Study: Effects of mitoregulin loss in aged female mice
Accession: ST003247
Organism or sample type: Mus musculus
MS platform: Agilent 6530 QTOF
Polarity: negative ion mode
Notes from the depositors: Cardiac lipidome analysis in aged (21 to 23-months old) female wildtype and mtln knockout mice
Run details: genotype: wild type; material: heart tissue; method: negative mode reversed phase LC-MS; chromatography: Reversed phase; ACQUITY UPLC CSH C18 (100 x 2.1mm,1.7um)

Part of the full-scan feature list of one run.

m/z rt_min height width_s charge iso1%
768.6 8.48 6.6e3 7 1 43
906.6 8.50 6.1e3 6 1 54
700.5 8.51 6.5e3 7 1 42
622.5 8.51 1.1e3 6 1 52
750.5 8.54 8.5e4 6 1 39
816.6 8.54 3.1e3 8 1 48
736.6 8.54 6.8e2 5 1 73
803.6 8.56 9.2e4 6 1 42
780.6 8.56 4.7e3 6 1 46
301.2 8.57 6.2e4 8 1 21
776.6 8.57 5.2e4 6 1 41
347.2 8.57 1.9e4 7 1 23
874.6 8.57 6.1e2 14 1 45
806.6 8.58 3.5e4 6 1 40
702.5 8.61 1.1e3 11 1 36
766.5 8.63 2.4e3 19 - -
894.6 8.63 7.1e2 8 1 51
790.5 8.64 1.1e4 33 1 46
832.6 8.66 1.9e5 8 1 44
855.7 8.67 1.4e4 7 1 49
753.6 8.67 2.3e3 7 1 29
1620.2 8.67 1.2e3 6 1 101
726.5 8.69 2.5e4 6 1 39
829.6 8.69 2.0e4 8 1 46
778.6 8.69 5.6e3 15 1 45
900.6 8.69 8.8e2 10 1 57
595.5 8.69 5.8e2 8 1 50
756.6 8.69 5.5e2 6 1 43
788.6 8.70 3.9e3 8 1 49
794.6 8.72 1.3e4 6 1 45
818.6 8.73 5.9e3 6 1 48
908.6 8.77 7.1e2 9 1 53
858.6 8.78 8.4e3 9 1 49
728.6 8.82 3.4e3 7 1 41
718.5 8.83 2.6e3 6 - -
610.5 8.84 3.6e4 6 1 33
692.4 8.84 1.1e4 7 1 33
627.5 8.84 2.6e3 8 1 46
600.5 8.84 2.5e3 6 1 40
602.5 8.84 9.9e2 6 1 38
678.5 8.84 8.1e2 7 1 42
776.6 8.85 4.3e3 8 1 49
800.6 8.90 1.0e3 6 1 59
744.6 8.92 1.8e4 6 1 40
718.5 8.97 1.2e4 7 1 37
653.5 8.97 2.9e3 6 1 46
795.6 8.97 8.4e2 7 1 35
636.6 8.98 2.4e4 6 1 38
875.7 8.98 1.4e3 6 1 47
704.5 8.98 7.4e2 6 1 45
662.6 8.99 5.6e2 6 1 51
817.6 9.01 2.0e4 7 1 46
918.7 9.01 6.2e2 7 1 58
892.6 9.02 9.5e2 7 1 56
770.6 9.03 1.9e3 9 1 51
846.6 9.08 1.8e3 9 1 52
688.6 9.10 1.1e3 6 1 53
828.6 9.12 3.1e3 7 1 47
870.6 9.12 7.7e2 9 1 57
802.6 9.14 6.8e4 6 1 44
778.6 9.14 6.5e3 7 1 42
843.7 9.14 5.4e3 9 1 49
677.5 9.14 1.4e3 10 1 52
793.6 9.14 1.1e3 9 - -
609.6 9.15 3.8e5 6 1 37
691.5 9.15 6.0e4 8 1 31
126.9 9.15 2.7e3 16 - -
601.5 9.15 1.8e3 8 1 46
626.5 9.16 8.6e3 8 1 37
599.5 9.16 4.4e3 8 1 41
868.6 9.25 7.4e2 8 1 58
624.6 9.29 5.1e3 6 1 39
702.5 9.29 1.5e3 6 1 47
641.5 9.29 8.8e2 7 1 47
614.5 9.29 6.4e2 6 - -
706.5 9.30 4.0e3 6 1 39
738.5 9.31 1.5e3 5 1 37
656.6 9.34 1.3e3 7 1 41
728.6 9.37 4.5e3 8 1 46
925.7 9.37 8.3e2 9 1 52
857.7 9.40 9.5e4 6 1 45
778.6 9.40 1.7e4 6 1 44
805.6 9.41 3.2e3 9 - -
650.6 9.42 6.7e3 6 1 41
1644.3 9.42 6.8e2 6 1 124
676.6 9.42 5.5e2 7 - -
831.7 9.43 1.3e5 7 1 44
732.5 9.43 1.3e3 10 1 45
667.6 9.43 5.6e2 9 - -
1618.3 9.44 5.4e2 6 1 113
899.6 9.46 1.0e3 10 1 57
860.6 9.48 4.5e3 9 1 46
730.6 9.48 1.7e3 8 1 42
780.6 9.51 2.0e3 22 1 48
585.3 9.54 2.5e3 10 1 51
754.6 9.55 2.7e3 7 1 46
689.5 9.61 9.2e2 6 1 50
756.6 9.68 9.8e2 7 1 47
630.5 9.72 1.4e3 7 1 46
638.6 9.73 5.7e4 6 1 35
